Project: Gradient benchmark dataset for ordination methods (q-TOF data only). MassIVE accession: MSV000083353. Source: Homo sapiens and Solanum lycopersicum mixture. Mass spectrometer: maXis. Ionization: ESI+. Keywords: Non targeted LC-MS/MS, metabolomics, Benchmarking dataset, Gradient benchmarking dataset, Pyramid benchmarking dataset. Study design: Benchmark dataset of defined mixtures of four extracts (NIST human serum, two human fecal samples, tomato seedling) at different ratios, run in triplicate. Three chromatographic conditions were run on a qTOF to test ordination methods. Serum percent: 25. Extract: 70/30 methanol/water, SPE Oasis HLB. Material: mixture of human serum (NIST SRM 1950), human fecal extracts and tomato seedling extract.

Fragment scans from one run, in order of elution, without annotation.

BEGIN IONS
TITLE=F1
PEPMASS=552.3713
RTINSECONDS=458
137.0615 5
151.0753 100
152.0776 9
163.0772 5
177.0891 19
179.0998 6
189.0902 6
191.1046 49
192.1126 6
205.1217 17
206.1269 5
219.1353 8
223.0658 5
258.0076 5
267.2112 5
279.1530 4
350.3361 6
413.3321 9
414.3423 5
475.3116 5
517.3137 6
527.2948 6
550.3826 6
END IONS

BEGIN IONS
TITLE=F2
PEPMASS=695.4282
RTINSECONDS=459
130.0475 8
147.1136 6
159.1064 5
165.0928 34
166.0951 9
189.1035 5
223.0940 6
233.0617 5
234.0392 10
251.0693 100
252.0755 14
253.0706 7
395.3636 5
425.3421 6
426.3486 5
427.3552 9
546.3713 7
576.2736 6
END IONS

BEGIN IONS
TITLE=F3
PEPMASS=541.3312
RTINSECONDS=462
104.1075 42
146.9814 23
165.0902 18
184.0739 12
216.9732 6
246.9490 5
278.9380 4
339.2227 5
339.2843 20
441.2393 6
444.3566 10
475.2108 7
485.2635 100
486.2693 10
494.4211 4
504.3438 8
538.4354 4
539.4238 6
END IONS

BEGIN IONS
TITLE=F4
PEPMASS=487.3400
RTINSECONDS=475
98.9861 3
165.0941 3
175.1430 4
213.1282 4
221.1328 3
223.0954 3
229.0397 3
313.2733 3
337.2717 23
338.2944 5
391.2865 3
397.3091 3
484.4881 3
485.2434 3
485.3197 7
487.3384 100
END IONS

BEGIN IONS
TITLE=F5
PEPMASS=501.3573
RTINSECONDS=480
165.0930 4
168.0761 4
181.0981 4
187.0764 5
191.0669 5
202.0654 7
203.0683 5
209.1190 5
235.0986 4
261.1271 4
327.2825 4
337.2703 35
338.2733 7
369.1857 4
415.3148 5
499.3416 18
499.3748 33
501.3534 100
END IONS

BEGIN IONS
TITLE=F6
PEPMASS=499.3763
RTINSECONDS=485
98.9840 3
104.1104 4
109.1001 2
163.1522 2
175.1419 3
177.1647 3
184.0722 21
185.0705 3
241.1555 2
261.1852 3
284.1329 3
317.2382 2
335.2539 3
336.2661 2
337.2675 5
343.2245 3
347.2566 2
401.2044 2
469.3622 15
470.3618 5
478.3461 3
481.3582 3
482.2841 2
497.3459 8
499.3769 100
END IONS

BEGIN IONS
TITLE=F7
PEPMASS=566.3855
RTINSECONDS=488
151.0733 4
165.0911 100
166.0947 13
177.0914 5
191.1076 5
205.1219 9
427.3568 12
428.3611 5
END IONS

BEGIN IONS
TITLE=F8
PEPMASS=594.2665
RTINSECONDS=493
180.1013 40
181.1028 7
184.0738 4
299.1363 5
301.1546 100
302.1585 21
308.1254 30
309.1343 8
466.2280 6
467.2372 6
594.2599 13
END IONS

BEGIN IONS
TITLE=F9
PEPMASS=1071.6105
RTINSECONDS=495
155.0702 5
308.1225 5
499.3774 5
501.3528 66
502.3579 25
503.3643 5
593.2631 100
594.2670 38
595.2614 10
END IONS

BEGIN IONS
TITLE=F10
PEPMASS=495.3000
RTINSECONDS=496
113.9777 27
115.9569 12
118.9414 10
127.9925 9
129.9741 11
131.9877 9
142.0072 15
144.9546 10
149.0958 30
151.9789 9
158.9709 9
165.0927 12
165.9953 11
184.0738 100
184.9872 11
186.9665 10
198.0710 10
254.0991 12
255.1058 39
271.0944 24
273.1127 34
275.1511 22
291.1259 71
309.1386 10
355.1617 14
369.1769 12
455.3072 14
495.3062 15
END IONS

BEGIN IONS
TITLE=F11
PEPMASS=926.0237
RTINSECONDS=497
143.1156 11
155.0729 12
171.1096 23
183.1488 15
203.1344 13
242.1488 11
260.1630 11
270.1809 11
274.0845 31
313.1836 16
343.1463 19
371.1364 100
372.1404 19
373.1380 15
455.3114 15
456.2258 37
483.2911 11
484.2262 96
485.2253 20
597.3076 65
598.3108 22
668.3475 37
669.3528 11
739.3854 17
740.3769 13
810.4156 15
825.4812 14
922.0164 12
END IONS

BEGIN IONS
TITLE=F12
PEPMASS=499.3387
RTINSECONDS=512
85.1023 5
98.9837 10
123.0415 12
126.0028 5
149.1306 7
155.0110 15
157.0139 7
161.1272 5
173.1059 6
179.0657 7
181.0867 6
184.0747 27
244.1845 6
327.2893 55
328.2888 15
335.2544 17
337.2724 13
341.3072 6
397.2354 8
413.3002 6
477.2435 6
496.3781 5
497.3507 31
499.3426 100
END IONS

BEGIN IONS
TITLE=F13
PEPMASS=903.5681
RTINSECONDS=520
111.0473 2
122.0690 2
166.0769 2
429.2949 2
475.3773 3
501.3582 3
517.2953 3
549.3890 3
681.5322 2
903.5649 100
END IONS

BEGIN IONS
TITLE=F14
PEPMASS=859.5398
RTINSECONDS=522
233.1726 1
293.0912 1
385.1871 1
437.1970 1
443.3146 1
501.3513 1
515.2383 1
735.3493 1
857.5342 1
859.5370 100
END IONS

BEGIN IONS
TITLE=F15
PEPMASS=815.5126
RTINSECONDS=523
124.0407 1
141.0583 1
149.0978 1
176.9902 1
184.0735 3
211.0569 1
265.1004 1
274.2285 1
292.2293 1
459.2220 1
477.2266 2
478.2353 1
517.2856 3
533.2596 3
815.5101 100
END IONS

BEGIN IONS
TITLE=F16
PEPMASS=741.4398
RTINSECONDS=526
104.1074 1
113.0575 1
123.0438 1
184.0719 1
209.0724 1
229.0598 1
269.1299 1
319.2250 3
320.2274 1
323.2543 1
353.1980 1
433.2953 1
441.2449 1
443.3327 1
506.3694 1
525.3682 1
539.2933 1
655.2467 1
683.4358 2
684.4229 1
739.4467 1
741.4385 100
END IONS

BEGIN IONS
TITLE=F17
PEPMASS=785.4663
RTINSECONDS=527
184.0736 7
185.0768 1
193.0849 1
199.0951 1
249.1201 1
263.1970 1
339.2186 1
447.3237 1
490.3228 1
506.3504 1
524.3809 1
622.0399 1
683.1747 1
727.4551 2
785.4658 100
END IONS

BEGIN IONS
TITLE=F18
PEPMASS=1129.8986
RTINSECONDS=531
323.2728 5
341.2832 14
359.2936 100
360.2968 25
END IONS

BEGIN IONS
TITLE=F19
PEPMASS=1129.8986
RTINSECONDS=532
323.2727 5
341.2832 15
359.2937 100
360.2969 24
END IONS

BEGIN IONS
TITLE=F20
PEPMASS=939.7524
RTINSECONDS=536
339.2201 21
357.2307 43
358.2347 8
375.2424 6
639.4862 100
640.4896 39
641.4926 8
END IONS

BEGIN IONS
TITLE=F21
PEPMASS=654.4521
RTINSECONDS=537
185.0098 7
189.0061 9
199.0274 5
203.0211 8
252.0808 8
256.0757 7
259.0597 6
265.0890 5
266.0969 8
269.0821 9
270.0891 9
271.0866 14
283.0973 8
284.1027 7
299.1146 16
334.1599 16
335.1615 6
336.1750 100
337.1798 66
338.1813 12
339.1834 22
350.1547 6
354.1908 19
355.1910 60
356.1969 12
357.1940 8
368.1667 9
373.1874 6
END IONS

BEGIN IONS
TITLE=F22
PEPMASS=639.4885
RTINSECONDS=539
321.2098 15
323.2546 6
339.2197 98
340.2237 15
357.2298 100
358.2348 19
375.2419 12
639.4882 12
END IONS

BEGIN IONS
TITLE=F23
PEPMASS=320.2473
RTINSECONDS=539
93.0730 82
99.0857 52
109.0970 64
121.1010 100
128.9871 60
135.0854 52
135.1156 76
151.1074 61
153.8365 52
247.2413 68
273.1346 62
END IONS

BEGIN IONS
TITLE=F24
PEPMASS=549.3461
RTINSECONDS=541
180.1008 22
181.1045 6
255.1501 6
257.1249 6
257.1637 100
258.1693 21
422.2408 17
423.2501 12
END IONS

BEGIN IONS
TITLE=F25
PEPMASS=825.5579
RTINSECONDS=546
155.0753 7
184.0771 6
284.1604 5
324.2603 5
349.2692 6
355.2104 5
367.0723 5
371.2560 11
372.2611 5
389.2778 6
390.2614 7
470.2990 5
523.3245 8
524.3243 5
525.3436 5
533.2557 9
555.3053 5
825.5549 100
END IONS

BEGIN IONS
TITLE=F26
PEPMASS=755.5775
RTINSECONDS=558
321.2388 70
322.2432 15
455.3133 9
456.3235 7
457.3287 100
458.3322 26
459.3318 7
END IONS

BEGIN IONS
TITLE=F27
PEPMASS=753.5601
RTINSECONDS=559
321.2387 100
322.2447 22
455.3136 15
456.3164 5
457.3303 60
458.3329 11
END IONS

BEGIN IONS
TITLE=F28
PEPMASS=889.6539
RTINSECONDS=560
455.3132 50
456.3163 25
457.3276 100
458.3299 20
END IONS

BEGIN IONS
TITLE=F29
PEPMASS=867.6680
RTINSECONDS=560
137.0607 8
155.0725 4
207.1022 6
213.1106 5
255.2113 19
256.2145 7
273.2217 57
274.2201 6
357.2773 12
415.2835 4
415.3199 41
416.3203 10
417.3324 22
433.2558 4
433.3289 100
434.3309 20
437.1911 9
END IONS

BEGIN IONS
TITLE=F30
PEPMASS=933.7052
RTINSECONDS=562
337.2046 8
355.2148 28
356.2187 6
373.2266 5
635.4545 100
636.4583 39
637.4608 8
END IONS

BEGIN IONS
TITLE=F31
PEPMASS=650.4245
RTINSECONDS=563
215.0568 16
271.0830 14
273.0783 12
285.0773 6
289.0933 5
295.0994 10
299.1127 9
309.1121 8
313.1107 5
321.2400 6
332.1451 10
334.1588 18
350.1527 33
351.1562 10
352.1707 15
353.1777 26
354.1797 6
355.1783 15
366.1483 8
369.1886 6
370.1875 18
371.1868 100
372.1905 21
373.1872 46
384.1584 12
494.2663 6
565.3135 5
650.4290 11
END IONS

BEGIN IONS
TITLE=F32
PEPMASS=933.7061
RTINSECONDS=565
337.2050 10
355.2152 27
356.2194 5
373.2264 5
635.4551 100
636.4586 39
637.4621 8
END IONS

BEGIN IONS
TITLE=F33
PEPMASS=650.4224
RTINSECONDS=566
215.0574 18
271.0830 20
273.0782 8
284.0893 5
285.0750 5
289.0964 4
295.0979 9
299.1119 6
309.1126 5
313.1096 5
332.1428 8
334.1584 15
350.1527 24
351.1591 9
352.1713 12
353.1772 24
354.1787 6
355.1770 13
369.1905 6
370.1906 19
371.1877 100
372.1895 20
373.1889 33
384.1606 9
494.2692 7
565.3152 4
650.4219 7
END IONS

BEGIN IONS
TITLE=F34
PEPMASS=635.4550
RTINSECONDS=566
337.2043 35
338.2078 8
355.2146 100
356.2171 16
373.2250 18
635.4548 16
END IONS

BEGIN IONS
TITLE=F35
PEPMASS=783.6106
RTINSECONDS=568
184.0722 5
321.2756 8
483.3422 5
484.3513 52
485.3582 100
486.3609 28
487.3636 5
END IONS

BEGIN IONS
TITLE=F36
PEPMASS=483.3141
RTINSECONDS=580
119.0861 5
121.1010 4
161.0919 4
165.0912 27
166.0934 6
186.0646 6
187.1442 6
203.1813 6
205.1592 5
321.2753 100
322.2776 17
337.1940 5
367.3361 4
443.3469 4
481.3662 12
END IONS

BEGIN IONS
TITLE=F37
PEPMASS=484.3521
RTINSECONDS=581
165.0903 14
321.2774 74
322.2803 13
481.3595 4
484.3516 100
END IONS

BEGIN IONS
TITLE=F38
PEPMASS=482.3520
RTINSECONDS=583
109.1041 5
135.1177 5
137.0950 6
165.0915 92
166.0951 6
186.0665 4
205.1193 7
321.2754 100
322.2788 7
337.2368 5
END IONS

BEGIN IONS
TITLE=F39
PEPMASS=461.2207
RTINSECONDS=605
137.0937 5
149.0973 7
164.0822 12
165.0915 100
166.0957 9
177.0925 4
179.0703 9
205.1237 12
442.3410 5
END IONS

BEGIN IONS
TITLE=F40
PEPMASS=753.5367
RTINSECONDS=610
165.0909 13
328.1514 5
590.4230 6
591.4288 4
592.3355 5
592.4377 100
593.4358 49
594.4316 6
608.4328 9
610.4471 17
611.4437 9
626.4473 9
717.5211 9
733.5125 8
END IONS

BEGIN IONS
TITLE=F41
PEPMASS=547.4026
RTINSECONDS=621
293.1783 33
294.1824 4
311.1888 100
312.1953 13
329.1995 20
330.2006 4
END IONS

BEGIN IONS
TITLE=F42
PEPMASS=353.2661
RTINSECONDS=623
130.9972 21
132.9986 16
142.9973 36
153.0214 23
157.0148 29
167.0324 18
168.9814 16
169.0152 23
170.9940 56
171.0290 17
172.9925 22
174.9910 70
176.9854 20
181.0526 30
183.0322 18
185.0110 100
187.0089 17
189.0058 82
191.0016 44
195.0657 19
199.0281 46
201.0022 20
201.0237 21
203.0216 35
205.0132 24
209.0822 16
213.0152 16
311.1903 19
END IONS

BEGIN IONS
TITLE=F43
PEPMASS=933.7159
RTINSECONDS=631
470.3351 26
471.3427 33
472.3419 10
484.3508 14
485.3587 100
486.3640 41
487.3725 6
END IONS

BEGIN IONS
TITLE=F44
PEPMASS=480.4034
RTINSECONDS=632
165.0907 100
166.0931 12
191.1065 5
203.1051 12
207.0335 7
223.0638 31
224.0639 5
225.0422 37
226.0408 6
281.0483 12
285.0076 6
299.0599 49
300.0624 14
355.0629 5
427.3572 5
END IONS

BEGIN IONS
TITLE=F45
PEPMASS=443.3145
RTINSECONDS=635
137.0970 4
149.0975 28
165.0909 100
166.0941 8
177.0910 8
179.0688 9
189.0913 4
203.1047 16
205.1200 5
END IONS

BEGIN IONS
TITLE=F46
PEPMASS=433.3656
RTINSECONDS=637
96.0880 5
151.0762 100
152.0770 27
177.0917 11
191.1061 28
196.0603 5
205.1227 15
231.1383 5
307.1254 5
END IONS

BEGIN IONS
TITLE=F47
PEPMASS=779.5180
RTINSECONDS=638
109.1028 16
165.1014 15
184.0713 28
186.0725 17
285.1203 20
293.1830 18
311.1901 100
321.2432 20
593.2249 16
END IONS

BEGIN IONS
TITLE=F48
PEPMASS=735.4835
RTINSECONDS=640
130.0505 4
134.1012 5
137.0945 4
162.0215 17
165.0906 51
166.0915 4
179.0473 49
180.0523 8
180.1057 3
184.0728 6
189.0332 6
233.0585 19
245.0438 3
308.0909 59
309.0966 8
338.9378 3
428.3610 3
429.3769 4
605.4032 7
606.4089 9
625.4235 3
677.4753 6
733.4554 7
735.4877 100
END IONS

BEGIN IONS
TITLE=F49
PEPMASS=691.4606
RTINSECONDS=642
102.0395 2
137.0921 3
155.1518 2
184.0711 5
230.1251 2
288.9694 2
293.2470 3
313.1491 2
315.1662 2
339.1315 2
633.4519 5
691.4604 100
END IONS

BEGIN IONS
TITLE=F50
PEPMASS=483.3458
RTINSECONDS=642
109.0988 15
149.1300 17
151.0748 18
159.0198 18
165.0920 41
179.0715 34
187.0800 15
191.0659 17
197.1832 13
200.2020 15
225.0947 17
227.1025 43
228.1030 25
237.1093 20
297.2066 13
299.0652 22
319.2701 18
320.2647 24
321.2759 100
322.2806 37
335.1862 14
367.1990 13
481.3680 78
483.3494 79
END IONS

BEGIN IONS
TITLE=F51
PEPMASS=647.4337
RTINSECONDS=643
189.9623 2
203.0717 2
267.1400 2
291.0887 3
295.1596 2
340.1256 2
347.2543 2
584.2524 2
589.4180 4
645.4380 3
647.4329 100
END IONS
